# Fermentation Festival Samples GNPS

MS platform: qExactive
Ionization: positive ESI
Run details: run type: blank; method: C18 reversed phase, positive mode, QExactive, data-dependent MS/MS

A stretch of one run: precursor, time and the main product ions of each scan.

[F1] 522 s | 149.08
Strong (above 33% of base peak): m/z 122.0714,149.0821
Medium (8-33%): m/z 107.0606,108.0560,121.0286,140.0817
Weak (below 8%): m/z 105.0339,105.0447,106.0404,108.0683,109.0635,131.0490,132.0556

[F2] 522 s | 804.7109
Strong (above 33% of base peak): m/z 214.9856,229.0012,769.6730
Medium (8-33%): m/z 197.0116,198.9913,213.0064,232.9960,247.0117,267.0899,435.2780,449.2930
Weak (below 8%): m/z 248.9909,281.1046,283.0846

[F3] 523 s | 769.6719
Strong (above 33% of base peak): m/z 214.9855,229.0011
Medium (8-33%): m/z 197.0115,198.9907,213.0062,230.9808,232.9962,247.0116,769.6736
Weak (below 8%): m/z 248.9907,267.0895,281.1045,283.0836,435.2770

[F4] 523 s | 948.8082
Strong (above 33% of base peak): m/z 229.0013,601.4858,769.6736
Medium (8-33%): m/z 197.0113,213.0061,214.9850,247.0121,254.9627,254.9986,267.0894,281.1044,325.0771,339.0920,435.2776

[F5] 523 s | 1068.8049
Strong (above 33% of base peak): m/z 147.1199,229.0013,281.1058,325.0768,409.1709,433.2980,601.4851
Medium (8-33%): m/z 197.0115,213.0066,247.0116,254.9986,267.0898,283.0844,297.1003

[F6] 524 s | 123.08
Strong (above 33% of base peak): m/z 123.0793
Weak (below 8%): m/z 118.0294

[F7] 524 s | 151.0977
Strong (above 33% of base peak): m/z 110.0715,111.0793,151.0977
Medium (8-33%): m/z 124.0870,134.0712
Weak (below 8%): m/z 105.0703,107.0858,109.0762,109.1014,133.1012

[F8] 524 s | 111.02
Strong (above 33% of base peak): m/z 111.0919
Weak (below 8%): m/z 110.0714,111.0441,111.0563,111.0678

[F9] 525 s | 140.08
Strong (above 33% of base peak): m/z 116.9721,122.0714,140.0817
Medium (8-33%): m/z 123.0918
Weak (below 8%): m/z 111.0918,123.0553

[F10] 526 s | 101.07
Strong (above 33% of base peak): m/z 101.0349,101.0713,101.1077
Medium (8-33%): m/z 101.0612,101.0792

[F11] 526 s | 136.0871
Strong (above 33% of base peak): m/z 136.0868
Medium (8-33%): m/z 109.0762
Weak (below 8%): m/z 107.0603,109.0111,119.0603,121.0640,121.0882

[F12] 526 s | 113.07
Strong (above 33% of base peak): m/z 113.0714,113.0903,113.1075
Medium (8-33%): m/z 113.0598,113.0836

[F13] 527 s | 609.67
Strong (above 33% of base peak): m/z 282.3151,283.3184,521.5844
Medium (8-33%): m/z 520.5801,539.5950
Weak (below 8%): m/z 239.0948,268.2996,269.3032,285.0104,299.0611,355.0703,455.5007,493.5528,511.5667

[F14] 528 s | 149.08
Strong (above 33% of base peak): m/z 122.0714,149.0820
Medium (8-33%): m/z 107.0608,108.0559,121.0285,140.0816
Weak (below 8%): m/z 105.0338,108.0683,109.0639,121.0381,121.0649,131.0489,132.0557

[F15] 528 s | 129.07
Strong (above 33% of base peak): m/z 112.0953
Medium (8-33%): m/z 111.0808,111.0922,112.0885
Weak (below 8%): m/z 101.0714,111.0556

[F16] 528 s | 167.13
Strong (above 33% of base peak): m/z 125.0822,150.1025,167.1289
Medium (8-33%): m/z 109.0762,111.0918,124.0872,126.1025
Weak (below 8%): m/z 107.0856,110.0838,111.0804,112.0875,123.0917,138.1024,149.0818

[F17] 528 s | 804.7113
Strong (above 33% of base peak): m/z 229.0010,769.6721
Medium (8-33%): m/z 197.0114,213.0064,214.9856,232.9958,247.0118,267.0895,281.1050,435.2768
Weak (below 8%): m/z 198.9903,230.9811,248.9903,283.0846

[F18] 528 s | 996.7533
Strong (above 33% of base peak): m/z 147.1200,209.0480,229.0008,281.1048,293.1414,325.0770,409.1701,433.2985,601.4850
Medium (8-33%): m/z 213.0066,214.9855,254.9989,267.0891,339.0923

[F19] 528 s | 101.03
Strong (above 33% of base peak): m/z 101.0349,101.0713,101.1077
Medium (8-33%): m/z 101.0791

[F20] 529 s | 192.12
Strong (above 33% of base peak): m/z 110.0716,151.0978,175.0977,192.1239
Medium (8-33%): m/z 109.0764,111.0792,112.0871,119.0489,124.0870,134.0712,149.0818,150.1021,152.1052
Weak (below 8%): m/z 165.1138

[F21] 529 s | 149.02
Strong (above 33% of base peak): m/z 122.0714,149.0232
Medium (8-33%): m/z 107.0610,108.0561,121.0285,140.0818
Weak (below 8%): m/z 105.0337,108.0684,109.0636,121.1014,131.0492,132.0551

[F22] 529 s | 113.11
Strong (above 33% of base peak): m/z 113.0712,113.0903,113.1075
Medium (8-33%): m/z 113.0837

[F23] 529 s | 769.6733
Strong (above 33% of base peak): m/z 214.9856,229.0012
Medium (8-33%): m/z 197.0115,198.9908,213.0063,230.9810,232.9962,247.0117,769.6744
Weak (below 8%): m/z 248.9909,267.0894,281.1061,283.0848,435.2766

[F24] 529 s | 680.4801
Strong (above 33% of base peak): m/z 495.2652,551.3280
Medium (8-33%): m/z 439.2031,607.3899
Weak (below 8%): m/z 383.1401

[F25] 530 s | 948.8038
Strong (above 33% of base peak): m/z 229.0012,601.4850,769.6735
Medium (8-33%): m/z 197.0122,213.0063,214.9854,240.9831,247.0115,254.9618,254.9991,267.0892,281.1053,283.0847,325.0782

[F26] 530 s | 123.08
Strong (above 33% of base peak): m/z 123.0794,123.0917
Medium (8-33%): m/z 123.0666,123.1169

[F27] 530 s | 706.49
Strong (above 33% of base peak): m/z 495.2652,551.3280
Medium (8-33%): m/z 439.2029,607.3897
Weak (below 8%): m/z 383.1402

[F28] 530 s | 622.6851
Strong (above 33% of base peak): m/z 254.2838,282.3151,492.5497
Medium (8-33%): m/z 296.3307,494.5647,510.5598
Weak (below 8%): m/z 240.2687,268.2995,464.5212,520.5795

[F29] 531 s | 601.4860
Strong (above 33% of base peak): m/z 229.0011
Medium (8-33%): m/z 197.0112,198.9909,213.0062,214.9854,230.9799,232.9956,247.0115,267.0904,283.0840,299.0796
Weak (below 8%): m/z 248.9908,281.1047,297.1017

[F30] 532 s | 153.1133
Strong (above 33% of base peak): m/z 112.0871,153.1133
Medium (8-33%): m/z 110.0715,111.0918,136.0868
Weak (below 8%): m/z 101.0113,109.0761,111.0801,117.9596,126.1024,135.9697,140.9754

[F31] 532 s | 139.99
Strong (above 33% of base peak): m/z 116.9721,122.0714
Medium (8-33%): m/z 123.0918
Weak (below 8%): m/z 111.0919,112.0871,123.0555,139.9881

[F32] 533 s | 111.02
Strong (above 33% of base peak): m/z 111.0919
Weak (below 8%): m/z 110.0715,111.0442,111.0555,111.0678

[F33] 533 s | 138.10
Strong (above 33% of base peak): m/z 138.1024
Medium (8-33%): m/z 121.0761
Weak (below 8%): m/z 109.0765,110.0712,111.0552,111.0918,112.1132

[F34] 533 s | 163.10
Strong (above 33% of base peak): m/z 122.0715,163.0975
Medium (8-33%): m/z 105.0338,123.0792,136.0867
Weak (below 8%): m/z 105.0448,107.0703,108.0559,110.0715,120.0556,121.0759,140.0823,145.0647,146.0710

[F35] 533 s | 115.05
Strong (above 33% of base peak): m/z 115.0504
Medium (8-33%): m/z 102.9196,109.8787

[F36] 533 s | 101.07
Strong (above 33% of base peak): m/z 101.0349,101.0713,101.1077
Medium (8-33%): m/z 101.0792

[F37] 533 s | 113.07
Strong (above 33% of base peak): m/z 113.0713,113.0903,113.1075
Medium (8-33%): m/z 113.0601,113.0839

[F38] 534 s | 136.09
Strong (above 33% of base peak): m/z 136.0868
Medium (8-33%): m/z 109.0764
Weak (below 8%): m/z 107.0607,108.0554,109.0113,119.0605,121.0881

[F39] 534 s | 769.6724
Strong (above 33% of base peak): m/z 214.9854,229.0011
Medium (8-33%): m/z 197.0112,198.9905,213.0061,232.9960,247.0117,769.6725
Weak (below 8%): m/z 230.9805,248.9903,267.0894,281.1041,283.0840,435.2756

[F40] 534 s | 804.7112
Strong (above 33% of base peak): m/z 229.0012,769.6729
Medium (8-33%): m/z 197.0115,198.9906,213.0064,214.9857,232.9962,247.0118,248.9911,267.0900,281.1032,435.2761
Weak (below 8%): m/z 230.9803,449.2926

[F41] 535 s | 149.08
Strong (above 33% of base peak): m/z 122.0714,149.0821
Medium (8-33%): m/z 107.0604,108.0560,121.0287,140.0817
Weak (below 8%): m/z 105.0337,108.0683,109.0636,121.1011,131.0491,132.0557

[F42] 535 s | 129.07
Strong (above 33% of base peak): m/z 112.0953
Medium (8-33%): m/z 111.0804,111.0921
Weak (below 8%): m/z 101.0711

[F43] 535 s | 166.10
Strong (above 33% of base peak): m/z 124.0870,166.0972
Medium (8-33%): m/z 142.9665
Weak (below 8%): m/z 115.9641,123.0916,125.0710,125.0820,125.0903,148.0867,149.1069

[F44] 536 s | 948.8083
Strong (above 33% of base peak): m/z 214.9857,229.0014,601.4852,769.6736
Medium (8-33%): m/z 213.0062,240.9833,247.0111,254.9622,255.0000,267.0905,268.9785,281.1058,325.0756,435.2763

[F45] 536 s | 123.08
Strong (above 33% of base peak): m/z 123.0794
Weak (below 8%): m/z 113.8955

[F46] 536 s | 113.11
Strong (above 33% of base peak): m/z 113.1075
Weak (below 8%): m/z 101.9887

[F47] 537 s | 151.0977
Strong (above 33% of base peak): m/z 110.0715,111.0793,151.0977
Medium (8-33%): m/z 124.0871,134.0712
Weak (below 8%): m/z 107.0857,109.0647,109.0763,109.1015

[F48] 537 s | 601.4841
Strong (above 33% of base peak): m/z 214.9858,229.0012
Medium (8-33%): m/z 197.0116,198.9910,213.0064,232.9964,247.0114,248.9906,267.0892,281.1062
Weak (below 8%): m/z 230.9808,283.0839,297.0989,299.0796

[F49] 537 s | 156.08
Strong (above 33% of base peak): m/z 110.0715
Medium (8-33%): m/z 114.0664,139.0740,156.0808
Weak (below 8%): m/z 114.9587,115.1062,139.1232

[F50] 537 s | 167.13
Strong (above 33% of base peak): m/z 125.0823,150.1025,167.1291
Medium (8-33%): m/z 109.0762,112.0870,124.0869,126.1027
Weak (below 8%): m/z 107.0857,110.0719,110.0841,111.0918,138.1028,149.0237,149.0961

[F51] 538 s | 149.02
Strong (above 33% of base peak): m/z 122.0714,149.0233
Medium (8-33%): m/z 107.0606,108.0558,121.0287,140.0816
Weak (below 8%): m/z 105.0339,108.0684,109.0634,121.1016,131.0494,132.0555

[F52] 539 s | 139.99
Strong (above 33% of base peak): m/z 116.9720,122.0714
Medium (8-33%): m/z 123.0918
Weak (below 8%): m/z 111.0919,123.0554,139.9881

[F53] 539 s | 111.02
Strong (above 33% of base peak): m/z 111.0919
Weak (below 8%): m/z 110.0716,111.0443,111.0555,111.0678

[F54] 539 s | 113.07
Strong (above 33% of base peak): m/z 113.0713,113.0904,113.1075
Medium (8-33%): m/z 113.0600,113.0840

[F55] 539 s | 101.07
Strong (above 33% of base peak): m/z 101.0349,101.0713,101.1077

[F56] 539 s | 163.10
Strong (above 33% of base peak): m/z 163.0976
Medium (8-33%): m/z 105.0339,122.0714,123.0791,136.0869
Weak (below 8%): m/z 107.0603,107.0710,108.0560,110.0712,117.0697,121.0762,140.0819,145.0646,146.0711

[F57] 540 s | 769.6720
Strong (above 33% of base peak): m/z 213.0062,214.9855,229.0011
Medium (8-33%): m/z 197.0114,198.9906,230.9804,232.9960,247.0116,769.6738
Weak (below 8%): m/z 248.9911,267.0892,281.1049,283.0840,435.2769

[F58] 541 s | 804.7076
Strong (above 33% of base peak): m/z 213.0064,214.9858,229.0010,769.6725
Medium (8-33%): m/z 197.0115,198.9910,232.9958,247.0119,267.0897,281.1059,435.2776
Weak (below 8%): m/z 230.9799,283.0857,449.2929

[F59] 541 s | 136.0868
Strong (above 33% of base peak): m/z 136.0868
Medium (8-33%): m/z 109.0763,119.0607
Weak (below 8%): m/z 107.0605,108.0557,109.0113,121.0640

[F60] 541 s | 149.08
Strong (above 33% of base peak): m/z 122.0714,149.0820
Medium (8-33%): m/z 107.0606,108.0559,121.0286,140.0816
Weak (below 8%): m/z 105.0339,108.0684,109.0632,121.1013,121.9664,131.0492,132.0555
